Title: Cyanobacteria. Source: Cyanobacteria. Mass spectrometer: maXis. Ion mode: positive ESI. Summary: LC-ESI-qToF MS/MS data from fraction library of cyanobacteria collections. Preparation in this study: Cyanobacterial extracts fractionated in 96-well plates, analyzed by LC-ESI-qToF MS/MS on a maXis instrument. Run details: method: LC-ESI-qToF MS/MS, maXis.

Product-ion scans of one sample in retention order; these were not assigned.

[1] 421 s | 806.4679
 ProductMz  Rel. Int.
---------------------
   275.171         30
   355.280        178
   356.282         32
   366.201         30
   376.181         98
   377.186         36
   395.200         38
   417.716         34
   418.216         31
   483.288         38
   485.264         32
   703.432         42
   803.462         49
   806.466        999

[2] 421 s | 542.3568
 ProductMz  Rel. Int.
---------------------
   167.075        541
   214.077        752
   221.138        623
   237.166        706
   255.041        529
   268.908        541
   269.114        541
   287.097        541
   381.878        564
   389.201        553
   417.722        999
   426.721        576
   507.508        694
   540.449        553

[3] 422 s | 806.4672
 ProductMz  Rel. Int.
---------------------
   169.020         21
   292.189         37
   355.277         43
   356.283         24
   376.182         42
   450.219         19
   483.174         20
   664.324         42
   680.334         18
   681.330         34
   698.945         19
   703.435         29
   704.438         24
   806.465        999

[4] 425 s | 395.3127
 ProductMz  Rel. Int.
---------------------
   127.151        298
   157.103        293
   165.110        308
   195.123        999
   196.127        323
   239.141        318
   253.188        308
   346.229        308
   377.324        777
   378.330        373
   393.212        721
   393.258        389
   393.294        984
   395.312        434

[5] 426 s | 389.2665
 ProductMz  Rel. Int.
---------------------
   119.990         75
   155.086         75
   168.033         71
   169.129         82
   177.025         79
   199.152         79
   227.127         85
   276.182         75
   311.253        131
   327.231         68
   372.335         69
   386.294         94
   387.284        138
   389.265        999

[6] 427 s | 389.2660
 ProductMz  Rel. Int.
---------------------
   149.022         49
   156.996         44
   230.162         48
   237.222         48
   246.139         44
   267.266         44
   275.898         63
   311.263         43
   313.143         47
   358.111         49
   387.201         61
   387.243        110
   387.746         45
   389.265        999

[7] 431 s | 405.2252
 ProductMz  Rel. Int.
---------------------
   125.022        132
   208.124         41
   273.182         65
   281.214         43
   295.234         41
   303.192        124
   304.202         67
   305.196         42
   361.227         55
   377.330         48
   402.247         62
   402.308         69
   402.366         44
   405.225        999

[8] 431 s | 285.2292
 ProductMz  Rel. Int.
---------------------
   130.076         67
   147.083         60
   149.124         50
   157.105         55
   159.120         56
   175.148         48
   189.128         60
   192.184         56
   243.088         66
   275.115         62
   283.219         51
   283.246         64
   283.269         53
   285.229        999

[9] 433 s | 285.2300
 ProductMz  Rel. Int.
---------------------
   135.118         27
   136.117         34
   149.124         33
   177.171         29
   185.094         32
   193.157         28
   223.145         32
   229.171         27
   235.212         34
   239.199         27
   244.079         27
   269.290         31
   283.202         27
   285.229        999

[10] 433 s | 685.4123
 ProductMz  Rel. Int.
---------------------
   153.095        126
   161.016        107
   211.112        107
   274.187        113
   313.270        146
   345.237        148
   355.277        140
   361.239        247
   427.186        115
   429.178        130
   497.304        291
   651.401        126
   683.432        498
   685.412        999

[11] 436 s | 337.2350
 ProductMz  Rel. Int.
---------------------
   149.094        137
   222.156        191
   223.134        104
   237.146         97
   249.145         93
   251.156         92
   263.161        999
   263.192        158
   264.164        116
   275.199        121
   291.194         86
   303.228        119
   319.222        114
   337.232        703

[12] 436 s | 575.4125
 ProductMz  Rel. Int.
---------------------
    79.975         37
   183.966         40
   220.091         54
   248.091         57
   252.227         39
   311.153         40
   315.203         38
   349.222         40
   397.343         42
   404.286         47
   413.188         38
   534.577         46
   573.270        155
   575.412        999

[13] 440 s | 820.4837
 ProductMz  Rel. Int.
---------------------
   390.197         63
   405.258         29
   406.258         13
   407.273         14
   439.185         41
   509.174         15
   659.399         21
   678.345         15
   694.335         35
   717.453         24
   718.450         13
   763.462         28
   818.461         22
   820.481        999

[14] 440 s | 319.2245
 ProductMz  Rel. Int.
---------------------
   119.086         48
   123.075         53
   145.098         60
   147.118        105
   159.115         45
   161.130         49
   193.123         39
   239.181         47
   257.196         64
   275.201        247
   277.169         64
   303.232         77
   317.209        143
   319.224        999

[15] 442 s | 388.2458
 ProductMz  Rel. Int.
---------------------
   121.100         33
   149.032         34
   215.138         36
   219.099        141
   220.105         93
   259.127        107
   267.174         34
   289.124         36
   318.935         35
   319.223         44
   341.200         34
   346.208         34
   386.226         51
   388.245        999

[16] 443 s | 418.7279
 ProductMz  Rel. Int.
---------------------
   134.094        160
   145.832        118
   165.097        104
   184.063        116
   224.170        114
   317.195        106
   318.192        134
   333.152        102
   333.194        108
   343.230        170
   349.181        128
   362.176        128
   406.167        152
   418.729        999

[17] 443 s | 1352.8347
 ProductMz  Rel. Int.
---------------------
   226.959         19
   348.207         15
   555.335         34
   556.336         28
   653.347         15
   820.381         13
   820.482        999
   821.256         21
   821.483        559
   821.772         14
   822.485        172
   823.487         42
   825.116         13
  1016.268         14

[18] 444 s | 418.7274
 ProductMz  Rel. Int.
---------------------
   109.106         63
   133.084         72
   134.099         60
   135.102         56
   180.100         92
   219.106         59
   221.096         59
   235.072         85
   325.149         57
   333.189         90
   343.224        104
   367.203         87
   413.961         65
   418.728        999

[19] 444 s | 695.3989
 ProductMz  Rel. Int.
---------------------
   143.089         37
   237.050         42
   249.189         37
   251.049         33
   276.245         35
   279.161         68
   384.176         34
   400.274         50
   401.308         32
   439.229        291
   440.229         92
   521.318         54
   651.400         59
   695.396        999

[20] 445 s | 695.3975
 ProductMz  Rel. Int.
---------------------
   143.067         19
   159.120         24
   197.081         25
   249.117         21
   265.140         31
   279.156        109
   375.252         22
   439.229        316
   440.233         43
   441.237         45
   486.733         22
   521.310         33
   692.481         23
   695.396        999

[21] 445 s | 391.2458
 ProductMz  Rel. Int.
---------------------
   135.908         64
   155.059         54
   167.036         73
   195.129         74
   239.089         52
   239.785         71
   240.028         58
   262.181        200
   371.295         64
   377.329         54
   378.323         54
   389.168         92
   389.265         99
   391.244        999

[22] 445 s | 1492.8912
 ProductMz  Rel. Int.
---------------------
   245.954         15
   695.400         17
   819.991         19
   820.063         17
   820.219         16
   820.483        999
   820.641         18
   820.698         20
   820.886         24
   821.485        436
   821.580         20
   822.484        171
   823.495         45
  1148.411         17

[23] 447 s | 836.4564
 ProductMz  Rel. Int.
---------------------
   249.114         59
   272.093         64
   281.126         61
   321.174         64
   323.205         61
   429.269         61
   435.203         79
   710.353         70
   759.436         87
   759.487         87
   832.480        250
   833.483        400
   834.484        119
   836.454        999

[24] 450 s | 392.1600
 ProductMz  Rel. Int.
---------------------
   221.153        145
   267.165        188
   268.125         54
   285.171        128
   303.186         63
   308.184         55
   313.164         51
   334.200        142
   353.173         86
   356.183        103
   362.815         52
   389.262         48
   390.269         91
   392.160        999

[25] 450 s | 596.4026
 ProductMz  Rel. Int.
---------------------
   173.020         82
   264.122         75
   267.160        119
   273.176         97
   299.137         97
   343.221         88
   347.253        321
   369.231         87
   512.348        113
   530.383         87
   537.383         77
   542.336         76
   593.235         85
   596.401        999

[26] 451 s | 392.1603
 ProductMz  Rel. Int.
---------------------
   151.070         65
   206.190         60
   221.153        127
   267.162        227
   271.092         63
   285.172        187
   303.182        128
   313.168         80
   313.196         60
   334.199        352
   356.184        127
   357.198         59
   389.264         80
   392.160        999

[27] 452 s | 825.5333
 ProductMz  Rel. Int.
---------------------
   239.238         21
   313.276         28
   314.274         21
   351.216         61
   352.219         22
   497.308         98
   498.312         29
   569.288         65
   570.299         24
   663.482         26
   821.487         36
   822.494         28
   823.516         22
   825.532        999

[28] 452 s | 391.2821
 ProductMz  Rel. Int.
---------------------
   149.974         83
   162.999         95
   171.123         90
   219.098         85
   267.163        190
   285.170        106
   289.195         87
   323.191         98
   323.254        124
   329.127         93
   335.201         83
   339.128        101
   389.262        145
   391.283        999

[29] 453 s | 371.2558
 ProductMz  Rel. Int.
---------------------
   105.068         66
   145.108         61
   157.100         76
   159.022         70
   164.109         70
   182.100         65
   227.022         61
   267.165         70
   282.158         65
   329.167         70
   342.320         66
   356.253         61
   369.269        106
   371.255        999

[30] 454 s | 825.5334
 ProductMz  Rel. Int.
---------------------
   243.084         10
   313.272         18
   314.271         10
   351.214         24
   367.182         26
   497.307        141
   498.313         47
   569.291         73
   570.306         12
   821.488         12
   822.492         14
   823.033         12
   823.513         24
   825.532        999

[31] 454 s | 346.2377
 ProductMz  Rel. Int.
---------------------
   149.081        526
   155.141        670
   164.104        999
   193.085        605
   208.106        605
   211.129        592
   237.157        618
   243.212        552
   285.171        513
   300.210        684
   314.716        644
   315.196        644
   321.228        710
   322.682        868

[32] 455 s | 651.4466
 ProductMz  Rel. Int.
---------------------
   149.084         74
   164.107        739
   165.111        159
   252.040         39
   318.244         68
   346.237        999
   347.241        376
   348.243         69
   421.765         37
   542.392         35
   648.422         40
   648.454         34
   648.498         51
   651.443        109

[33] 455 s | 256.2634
 ProductMz  Rel. Int.
---------------------
   102.088         39
   110.107         47
   111.118         47
   116.107         44
   179.963         50
   195.910         42
   212.142         43
   223.203         51
   233.095         51
   256.264        999

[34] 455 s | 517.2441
 ProductMz  Rel. Int.
---------------------
   138.093        190
   166.086        196
   208.057         82
   248.089        127
   257.159         98
   293.042         93
   320.177        104
   325.196         84
   346.232        183
   481.270        163
   503.311        124
   515.276        113
   515.314         92
   517.243        999

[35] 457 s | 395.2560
 ProductMz  Rel. Int.
---------------------
   151.036         91
   155.004         84
   166.990         91
   175.084         92
   267.161        166
   320.230         89
   353.198         89
   372.240         99
   380.324         94
   385.339         94
   387.272         91
   392.262         84
   393.209        373
   395.255        999

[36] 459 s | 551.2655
 ProductMz  Rel. Int.
---------------------
   226.952         39
   422.226         39
   449.195         31
   449.229         59
   451.237         25
   460.232         34
   461.234         98
   463.215         42
   477.261         26
   495.271         55
   523.268         71
   533.249        190
   534.252         47
   551.266        999

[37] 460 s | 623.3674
 ProductMz  Rel. Int.
---------------------
   179.089        101
   219.115         93
   235.151         91
   236.157        114
   254.066         91
   299.290         84
   308.029         97
   410.200        112
   413.435         86
   445.271         88
   503.271         86
   566.255        104
   574.283        101
   623.368        999

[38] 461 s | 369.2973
 ProductMz  Rel. Int.
---------------------
   163.162         84
   169.102         87
   187.141         80
   218.173         79
   253.160        103
   279.124        110
   290.201         84
   319.173         84
   325.240         90
   327.926         80
   328.683         92
   366.273         82
   367.236        321
   369.297        999

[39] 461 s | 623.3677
 ProductMz  Rel. Int.
---------------------
   185.067         87
   192.093        130
   217.122         88
   227.115         94
   227.247        100
   309.242         92
   343.221         90
   347.248        171
   348.274        103
   487.271        103
   604.390         92
   620.414        196
   621.298        150
   623.365        999

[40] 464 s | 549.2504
 ProductMz  Rel. Int.
---------------------
   419.180         29
   421.234         33
   433.199         42
   433.238         53
   434.200         73
   449.268         41
   450.235         50
   476.212         45
   493.258         66
   521.251        167
   522.254         90
   546.404         31
   547.299         38
   549.249        999

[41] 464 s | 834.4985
 ProductMz  Rel. Int.
---------------------
   203.112         85
   226.950        143
   309.136         90
   313.281         85
   338.157         95
   397.169         78
   405.221         78
   413.257         82
   425.332         87
   551.295         90
   676.000         92
   737.412        107
   816.398         82
   834.494        999

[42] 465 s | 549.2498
 ProductMz  Rel. Int.
---------------------
   148.062         65
   420.232         60
   421.240        123
   433.203        109
   434.194         78
   449.226         81
   461.204         97
   493.258        227
   495.264         62
   505.206         63
   521.254        338
   522.255        134
   531.223         65
   549.249        999

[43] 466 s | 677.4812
 ProductMz  Rel. Int.
---------------------
    93.067         84
   166.130         81
   212.015         86
   248.106         91
   287.181         81
   314.211         81
   320.176         94
   364.252        101
   442.286         98
   497.763         84
   552.950         82
   628.394         89
   675.352        109
   677.482        999

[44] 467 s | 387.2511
 ProductMz  Rel. Int.
---------------------
   217.120        144
   218.126        155
   221.114        182
   247.120        110
   258.160        559
   259.163        197
   287.160        127
   299.162        999
   300.162        284
   301.173        124
   326.298         94
   339.208        105
   385.298        124
   387.251        424

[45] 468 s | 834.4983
 ProductMz  Rel. Int.
---------------------
   337.275         19
   363.050         19
   363.246         24
   364.246         20
   404.213         59
   434.136         19
   491.734         19
   673.409         23
   692.374         19
   693.367         18
   708.363         37
   709.358         32
   731.460         42
   834.495        999

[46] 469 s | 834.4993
 ProductMz  Rel. Int.
---------------------
   114.129         32
   184.069         51
   202.083         46
   263.182         32
   363.253         40
   404.217        107
   407.283         48
   412.186         33
   470.234         34
   731.449         33
   830.549         50
   831.566         33
   832.494         39
   834.496        999

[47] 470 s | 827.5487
 ProductMz  Rel. Int.
---------------------
   221.046         14
   243.083         19
   285.138         14
   353.232         30
   427.239         14
   497.305        129
   498.315         21
   499.318         18
   571.310         44
   572.313         33
   823.512         22
   824.543         20
   825.526         20
   827.548        999

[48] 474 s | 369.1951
 ProductMz  Rel. Int.
---------------------
   130.076        110
   189.168        110
   201.030        112
   216.094        114
   229.144        192
   248.135        106
   253.219        123
   263.129        237
   281.143        231
   294.243        106
   295.157        229
   307.226        160
   359.725        114
   369.192        999

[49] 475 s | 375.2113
 ProductMz  Rel. Int.
---------------------
   107.091         64
   114.984         62
   139.112         58
   145.103         56
   195.114         56
   208.175         57
   213.106         62
   233.119         65
   262.101         58
   276.162         74
   307.223        999
   308.228        304
   329.206         62
   335.219         64

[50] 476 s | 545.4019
 ProductMz  Rel. Int.
---------------------
   108.055         73
   161.135         73
   198.074         65
   256.955         69
   258.284         86
   292.133         93
   307.224        126
   345.239         67
   352.185         62
   397.101         76
   411.245         70
   507.284         66
   542.373         73
   545.399        999

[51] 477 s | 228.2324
 ProductMz  Rel. Int.
---------------------
    97.099         67
   128.948         79
   141.922         72
   142.972         60
   153.092         81
   175.079         81
   178.110         63
   186.955        132
   187.978         64
   190.085         55
   193.090         88
   209.075         55
   228.233        999

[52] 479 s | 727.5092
 ProductMz  Rel. Int.
---------------------
   201.883         36
   249.151         36
   287.144         30
   345.239        122
   346.240         40
   387.249         31
   405.260        999
   405.405         33
   406.263        209
   407.264         58
   410.303         76
   714.377         34
   720.491         30
   725.409         32

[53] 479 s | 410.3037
 ProductMz  Rel. Int.
---------------------
   107.101         44
   206.113         45
   207.214         47
   258.994         54
   281.178         64
   285.182         55
   326.220         55
   345.241        163
   346.239         48
   369.209         70
   381.267         44
   407.258         43
   408.282         49
   410.304        999

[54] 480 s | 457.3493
 ProductMz  Rel. Int.
---------------------
   125.097         52
   135.016         55
   158.057         56
   173.062         65
   253.084         55
   262.043         54
   317.192         56
   377.751         62
   381.186         49
   388.263         57
   409.228        104
   413.314         48
   455.315         71
   457.350        999

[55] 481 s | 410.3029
 ProductMz  Rel. Int.
---------------------
   123.122         72
   147.078         78
   165.048        106
   203.078         74
   246.165         80
   285.215         88
   321.278         76
   326.220        138
   345.239        429
   367.233        155
   385.206         74
   395.258        157
   407.287         96
   410.302        999

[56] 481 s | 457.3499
 ProductMz  Rel. Int.
---------------------
   111.120         77
   170.059         75
   187.154         77
   189.120         74
   209.083         85
   260.168         71
   308.228         80
   345.248         89
   346.245         74
   389.252         75
   416.760         86
   437.369         82
   455.270        130
   457.349        999

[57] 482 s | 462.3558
 ProductMz  Rel. Int.
---------------------
   179.075         38
   212.157         47
   289.100         45
   329.091         39
   333.252         45
   382.197         42
   392.301         38
   409.346         38
   414.245         45
   426.244         43
   445.951         44
   459.313         40
   459.365         57
   462.354        999

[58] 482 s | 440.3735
 ProductMz  Rel. Int.
---------------------
    95.082         76
    99.112         79
   142.074         74
   158.959         81
   299.283         79
   313.305         77
   331.116         76
   374.292         77
   390.333        125
   408.347        999
   409.346        367
   410.349        183
   438.245         81
   440.377        452

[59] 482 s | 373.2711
 ProductMz  Rel. Int.
---------------------
    95.084        174
   147.111         88
   167.080         88
   169.097        121
   181.097        111
   217.068         94
   227.208        123
   255.130         96
   255.238         92
   295.206        102
   307.223        121
   309.220         90
   371.257        139
   373.268        999

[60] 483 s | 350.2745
 ProductMz  Rel. Int.
---------------------
   118.075        233
   121.065        222
   151.110        227
   207.106        439
   208.879        222
   218.177        238
   247.148        270
   284.214        238
   287.124        243
   306.288        275
   345.239        233
   348.246        233
   348.287        296
   350.272        999

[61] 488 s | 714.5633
 ProductMz  Rel. Int.
---------------------
   249.129         10
   266.254         11
   337.893         14
   345.195         15
   345.239        999
   346.243        218
   347.244         34
   349.269         54
   350.269         11
   363.229         11
   392.312        207
   393.315         28
   633.422         13
   697.388         14

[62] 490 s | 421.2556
 ProductMz  Rel. Int.
---------------------
   127.108        108
   223.075        110
   225.077        110
   232.127        119
   244.218        101
   295.100        103
   337.137        103
   388.290        105
   389.303        121
   389.815        126
   418.802        121
   419.302        163
   419.360        110
   421.255        999

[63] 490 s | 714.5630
 ProductMz  Rel. Int.
---------------------
   233.929         65
   261.109         65
   264.183         80
   345.239        999
   346.237        226
   349.273        157
   350.271        129
   389.790         69
   392.312        613
   393.315        101
   510.431         64
   532.371         70
   711.419        122
   712.437        121

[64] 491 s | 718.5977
 ProductMz  Rel. Int.
---------------------
    80.957         66
   310.083         58
   312.207         60
   325.182         60
   345.239         85
   349.187         62
   349.270        358
   373.105         80
   389.262         92
   391.256         84
   392.313        999
   393.315        223
   394.312         58
   395.263         58

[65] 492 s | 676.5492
 ProductMz  Rel. Int.
---------------------
   123.113        106
   163.111        108
   164.109        104
   305.112        127
   307.224        437
   349.271        999
   350.273        155
   355.138        114
   371.184        104
   390.290        104
   392.310        550
   393.315        333
   661.425        114
   673.349        110

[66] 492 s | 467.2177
 ProductMz  Rel. Int.
---------------------
    95.084        106
   125.095        119
   162.129        102
   204.929        111
   239.942        102
   240.155        106
   265.961        106
   313.077        102
   319.251        128
   335.254        104
   365.175        149
   368.195        108
   392.251        108
   467.213        999

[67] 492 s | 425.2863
 ProductMz  Rel. Int.
---------------------
   121.105         81
   142.076         73
   165.087         85
   195.125         68
   220.928        129
   256.158         78
   292.269         71
   339.230         82
   349.269        254
   350.272         71
   393.216         71
   406.235         79
   423.281        120
   425.287        999

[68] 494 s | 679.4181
 ProductMz  Rel. Int.
---------------------
   308.220        110
   313.171        106
   345.242        119
   350.272        210
   391.239        206
   392.309        142
   393.275        106
   495.421        155
   589.400        127
   599.824        129
   667.427        108
   676.362        127
   677.473        146
   679.415        999

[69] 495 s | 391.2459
 ProductMz  Rel. Int.
---------------------
   149.100         48
   179.178         69
   262.191         46
   263.160         50
   267.233        130
   268.237         62
   289.214        124
   290.212         69
   303.192        134
   343.225         50
   344.229         46
   371.257         52
   389.267        100
   391.245        999

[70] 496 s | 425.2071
 ProductMz  Rel. Int.
---------------------
    93.069         94
   107.085        161
   135.119         72
   149.132         71
   162.066         76
   301.193        223
   303.191        148
   315.171         74
   323.177         86
   324.167         84
   392.321         98
   422.261         80
   423.261         88
   425.205        999

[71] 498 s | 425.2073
 ProductMz  Rel. Int.
---------------------
   121.099         47
   129.046         40
   177.162        142
   301.193        266
   302.198         98
   303.191        148
   304.193         49
   323.177         93
   325.169         56
   349.278         35
   422.210         37
   422.260         97
   423.273         36
   425.205        999

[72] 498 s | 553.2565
 ProductMz  Rel. Int.
---------------------
   147.083         92
   158.090         90
   173.057         90
   183.066         76
   257.051         78
   264.177         75
   273.141         80
   359.242         75
   419.184        125
   424.274        100
   452.396         81
   539.693         87
   551.344        171
   553.257        999

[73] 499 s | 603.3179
 ProductMz  Rel. Int.
---------------------
   135.047         97
   136.049         51
   138.090        140
   166.088         96
   248.090         98
   261.026         62
   361.244         53
   410.144         59
   433.309         74
   454.285         67
   533.308         61
   567.335        106
   601.332        140
   603.316        999

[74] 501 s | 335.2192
 ProductMz  Rel. Int.
---------------------
    44.920         52
   149.134         57
   171.128         56
   205.125         72
   205.859         50
   209.115         65
   222.225         60
   223.094        107
   227.289         61
   250.088         51
   260.248         49
   271.174         55
   333.279         73
   335.219        999

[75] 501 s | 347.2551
 ProductMz  Rel. Int.
---------------------
   105.072         77
   119.090         73
   131.088         74
   141.068         87
   147.124         74
   149.139         97
   152.994         76
   249.148         76
   257.226         80
   285.221         96
   299.241         74
   345.239        999
   345.287         84
   347.255        980

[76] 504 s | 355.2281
 ProductMz  Rel. Int.
---------------------
   116.107         68
   141.070         81
   151.104         75
   155.086         84
   181.054         67
   230.208         70
   268.164         86
   282.185         92
   309.179         68
   313.164         70
   313.287         65
   353.173         71
   353.220         73
   355.226        999

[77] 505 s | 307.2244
 ProductMz  Rel. Int.
---------------------
   157.098         31
   163.111         32
   175.153         54
   177.126         30
   181.159         39
   217.199         40
   221.242         30
   245.146         31
   245.227         43
   263.233         47
   280.709         33
   305.097         36
   305.154        142
   307.225        999

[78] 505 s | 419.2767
 ProductMz  Rel. Int.
---------------------
   125.090         41
   149.022         87
   181.049         47
   247.088         51
   270.264         47
   283.259         49
   306.209         42
   339.284         64
   351.174         45
   366.239         50
   400.810         48
   417.226         43
   417.691         55
   419.276        999

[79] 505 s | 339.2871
 ProductMz  Rel. Int.
---------------------
   133.092         63
   158.972         55
   184.864         76
   211.138         56
   213.077         55
   217.196         72
   238.244         67
   258.131         58
   279.227         96
   320.743         70
   325.271         72
   336.777         72
   337.133         55
   339.287        999

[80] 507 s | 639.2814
 ProductMz  Rel. Int.
---------------------
   307.225         94
   451.213        106
   465.226         97
   466.235        140
   476.217         81
   493.260        142
   494.263         97
   521.250        186
   522.260        107
   538.255        310
   539.261        147
   565.239        148
   566.246        106
   639.281        999

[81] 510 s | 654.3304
 ProductMz  Rel. Int.
---------------------
   280.082        102
   321.235        155
   322.257        108
   337.021        257
   337.250        100
   363.009        106
   393.078        230
   395.097        131
   525.179        284
   580.260        126
   581.244        195
   637.304        999
   638.314        340
   639.326        137

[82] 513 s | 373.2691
 ProductMz  Rel. Int.
---------------------
   132.108        145
   211.146         82
   289.094        104
   307.225         93
   335.159         86
   349.140        115
   354.335        170
   357.281         79
   358.288         93
   370.348        106
   371.246        113
   371.292         79
   371.335        129
   373.269        999

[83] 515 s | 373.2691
 ProductMz  Rel. Int.
---------------------
    62.982         86
   132.107         87
   177.129         68
   229.120         61
   255.076         68
   263.262         91
   293.209        124
   296.699         72
   298.312         73
   307.221         61
   355.311         68
   371.172         89
   371.258         72
   373.269        999

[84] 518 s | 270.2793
 ProductMz  Rel. Int.
---------------------
    91.052        108
    93.075         84
    94.081        108
   107.084         84
   135.118        102
   140.109         98
   142.941         84
   163.145         88
   164.152         88
   199.160         96
   203.132        129
   225.223         92
   233.228        206
   270.278        999

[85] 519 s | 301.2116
 ProductMz  Rel. Int.
---------------------
   110.102         91
   138.135        117
   181.191         92
   189.162        162
   239.240        122
   240.242        243
   253.215        112
   257.247        402
   258.252        884
   259.253        110
   275.257         91
   275.283        102
   276.256        131
   301.210        999

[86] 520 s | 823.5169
 ProductMz  Rel. Int.
---------------------
   289.144         88
   301.089         84
   391.283         80
   414.231         91
   415.277        121
   497.302        270
   498.317        147
   499.310        112
   777.475        410
   778.480        301
   779.479        150
   820.498         97
   821.500        454
   823.515        999

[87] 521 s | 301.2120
 ProductMz  Rel. Int.
---------------------
   131.085         69
   143.086         58
   189.169         85
   239.237         47
   240.239        118
   241.249         50
   253.214         45
   257.188         63
   257.246        236
   258.251        718
   259.253        122
   275.256         46
   276.264         64
   301.211        999

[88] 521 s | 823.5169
 ProductMz  Rel. Int.
---------------------
   301.211        197
   373.112        119
   497.311        152
   498.305        130
   569.321        112
   681.399        143
   777.473        511
   778.481        135
   780.467         94
   820.569         97
   821.499        499
   821.584        185
   821.997        106
   823.512        999

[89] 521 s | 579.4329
 ProductMz  Rel. Int.
---------------------
   163.119         73
   186.108         74
   228.151         75
   281.216         81
   301.211        999
   302.221        117
   311.290         70
   316.193         82
   319.227         73
   346.190         79
   412.760         71
   577.355        126
   577.398        143
   579.433        507

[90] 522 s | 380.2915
 ProductMz  Rel. Int.
---------------------
   141.065        128
   147.066        130
   169.106        120
   176.983        123
   189.161        138
   230.746        149
   244.175        125
   295.194        389
   296.190        206
   298.691        136
   305.217        117
   313.203        342
   361.325        120
   380.289        999

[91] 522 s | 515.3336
 ProductMz  Rel. Int.
---------------------
    95.082        109
   135.114        107
   187.174         81
   239.237        747
   240.239        183
   257.247        999
   258.250        193
   279.191        201
   415.281        536
   416.283        211
   430.295         86
   512.353        107
   513.348         96
   515.335        489
